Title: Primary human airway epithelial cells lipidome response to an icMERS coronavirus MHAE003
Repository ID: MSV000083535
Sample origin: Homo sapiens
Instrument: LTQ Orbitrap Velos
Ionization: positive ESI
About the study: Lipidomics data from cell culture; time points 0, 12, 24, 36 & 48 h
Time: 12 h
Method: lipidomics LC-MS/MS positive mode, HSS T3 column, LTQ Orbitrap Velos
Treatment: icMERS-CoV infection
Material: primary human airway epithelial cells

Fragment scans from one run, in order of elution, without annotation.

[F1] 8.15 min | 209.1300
192.200|11%
191.232|100%
167.133|6%
165.048|11%
162.169|4%
153.124|42%
139.083|2%
126.950|5%
126.126|92%
125.093|22%
123.128|8%

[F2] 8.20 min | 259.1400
242.234|3%
241.252|17%
231.214|9%
217.869|8%
217.129|100%
215.249|4%
203.156|29%
202.234|2%
201.185|6%
199.234|5%
189.117|3%
185.164|8%
149.136|3%
137.093|13%

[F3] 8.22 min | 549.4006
532.213|6%
531.541|100%
377.411|4%
376.437|60%
174.221|22%

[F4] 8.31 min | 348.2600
348.264|100%
345.336|1%
330.252|1%
306.181|7%
292.202|22%
264.134|12%
224.130|1%
222.123|2%
209.127|1%
181.047|1%
167.096|1%
163.112|1%
149.059|1%
143.088|1%

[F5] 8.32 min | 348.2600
330.399|89%
326.911|4%
320.376|17%
313.289|8%
309.808|8%
303.376|5%
302.712|8%
293.137|14%
265.319|20%
264.334|100%
261.239|5%
140.175|4%
136.152|5%
123.049|6%

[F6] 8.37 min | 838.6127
830.066|50%
821.544|85%
820.681|100%
809.704|24%
794.653|23%
778.876|22%
759.704|26%
751.778|76%
722.550|30%
672.244|23%
653.786|64%
651.375|19%
463.237|90%
440.518|19%

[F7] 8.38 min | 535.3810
376.260|15%
160.133|68%
142.123|100%

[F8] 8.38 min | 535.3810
518.180|5%
517.552|100%
377.391|4%
376.440|74%
160.173|12%
142.166|6%

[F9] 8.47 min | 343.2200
328.375|15%
326.350|16%
325.340|100%
311.263|10%
307.325|12%
301.297|9%
297.315|9%
286.291|33%
285.304|9%
283.337|25%
269.302|9%
260.262|36%
259.218|13%
243.272|16%

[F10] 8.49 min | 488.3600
471.488|7%
470.395|12%
428.456|3%
425.242|2%
377.330|3%
376.392|100%
362.303|2%
327.336|4%
113.115|86%

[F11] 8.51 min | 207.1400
190.105|8%
189.190|100%
179.231|21%
165.212|44%
164.156|3%
161.199|19%
151.148|33%
149.181|46%
147.179|10%
135.121|11%
133.053|5%
109.098|5%

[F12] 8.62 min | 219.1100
210.227|3%
209.181|3%
193.046|4%
192.160|69%
191.237|100%
189.173|3%
173.175|3%
163.173|9%
159.209|5%
136.015|3%
135.082|18%

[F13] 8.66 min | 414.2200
397.353|100%
396.445|78%
382.402|11%
379.306|26%
378.360|10%
369.358|29%
356.381|7%
354.420|17%
351.397|38%
340.350|10%
339.399|10%
313.389|14%
312.357|20%
223.163|9%

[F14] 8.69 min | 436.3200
419.464|49%
418.476|100%
401.360|13%
392.469|19%
391.478|63%
360.157|6%
326.255|7%
324.315|6%
285.255|6%
269.869|7%
252.314|6%
248.203|8%
207.006|6%
125.158|8%

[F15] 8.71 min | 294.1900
277.274|24%
276.335|91%
275.306|20%
251.998|4%
235.280|7%
218.248|4%
211.191|39%
210.221|100%
209.251|87%
193.209|5%
192.185|10%

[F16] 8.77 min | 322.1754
309.328|11%
306.377|18%
305.355|13%
304.317|100%
285.819|14%
273.298|7%
266.324|43%
264.191|8%
262.307|19%
259.308|5%
249.272|4%
248.189|31%
178.117|5%

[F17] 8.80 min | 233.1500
205.264|51%
203.258|3%
191.201|18%
187.228|26%
176.009|4%
175.116|14%
173.215|14%
159.152|9%
151.186|4%
149.174|100%
145.130|4%
135.096|99%
133.102|3%
111.079|8%

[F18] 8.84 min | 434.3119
417.330|17%
416.359|51%
415.505|13%
406.453|14%
402.451|9%
389.450|10%
385.050|13%
376.439|100%
375.724|10%
336.059|7%
334.901|75%
333.356|7%
332.349|15%
202.232|11%

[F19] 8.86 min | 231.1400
214.160|13%
213.238|30%
189.222|52%
187.223|10%
175.158|100%
149.106|26%
138.046|4%
137.160|4%
135.168|36%
133.081|12%
121.132|49%
119.148|5%
109.129|51%
95.133|10%

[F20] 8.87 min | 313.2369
296.274|11%
295.308|100%
294.215|3%
285.188|6%
283.275|20%
277.346|13%
267.305|34%
255.291|8%
253.202|6%
195.251|3%
191.172|11%
171.142|18%
169.209|4%
137.147|3%

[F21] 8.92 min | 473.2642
455.532|57%
454.508|25%
441.481|16%
438.529|7%
437.463|7%
427.484|8%
417.424|32%
415.456|12%
413.464|13%
397.451|8%
375.226|7%
374.447|100%
357.420|8%
283.333|9%

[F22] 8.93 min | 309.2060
291.301|50%
277.266|5%
271.956|4%
263.332|5%
253.240|8%
251.219|7%
250.308|7%
237.211|10%
235.164|7%
207.195|14%
195.160|100%
189.186|3%
140.175|8%
139.173|4%

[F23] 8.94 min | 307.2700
298.786|8%
290.319|3%
289.331|100%
270.998|45%
265.302|4%
263.330|3%
247.260|4%
223.202|3%
205.234|3%
153.156|2%
140.182|23%
137.108|3%
123.152|4%

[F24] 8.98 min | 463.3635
446.266|14%
445.451|18%
444.443|2%
431.438|3%
419.483|3%
418.372|19%
417.424|5%
407.339|4%
405.386|6%
387.454|3%
377.290|4%
376.388|100%
375.424|4%
361.376|5%

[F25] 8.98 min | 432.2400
415.333|100%
414.379|69%
413.741|7%
397.432|8%
390.458|5%
387.350|23%
374.366|46%
372.187|15%
369.380|15%
344.202|6%
329.349|5%
321.032|5%
267.206|16%
251.264|7%

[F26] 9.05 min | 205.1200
202.203|2%
189.073|4%
187.979|9%
187.224|100%
177.127|31%
163.890|4%
159.148|14%
151.080|2%
150.110|4%
149.191|92%
147.132|14%
134.986|65%
125.066|5%
81.076|2%

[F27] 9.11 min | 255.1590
238.027|3%
237.215|43%
219.223|5%
209.243|10%
195.940|4%
195.171|100%

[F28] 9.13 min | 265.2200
248.101|19%
219.205|27%
173.223|17%
167.125|17%
163.171|18%
159.159|12%
149.154|30%
147.135|10%
141.148|12%
137.098|18%
133.091|19%
125.155|29%
123.146|100%
119.064|13%

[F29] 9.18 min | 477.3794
460.423|30%
459.479|40%
458.524|16%
445.393|13%
432.439|30%
419.453|14%
404.448|7%
390.425|100%
378.468|19%
377.405|44%
376.409|60%
374.363|19%
364.425|32%
209.215|94%

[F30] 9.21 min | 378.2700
360.416|100%
359.399|15%
308.313|59%
294.335|19%
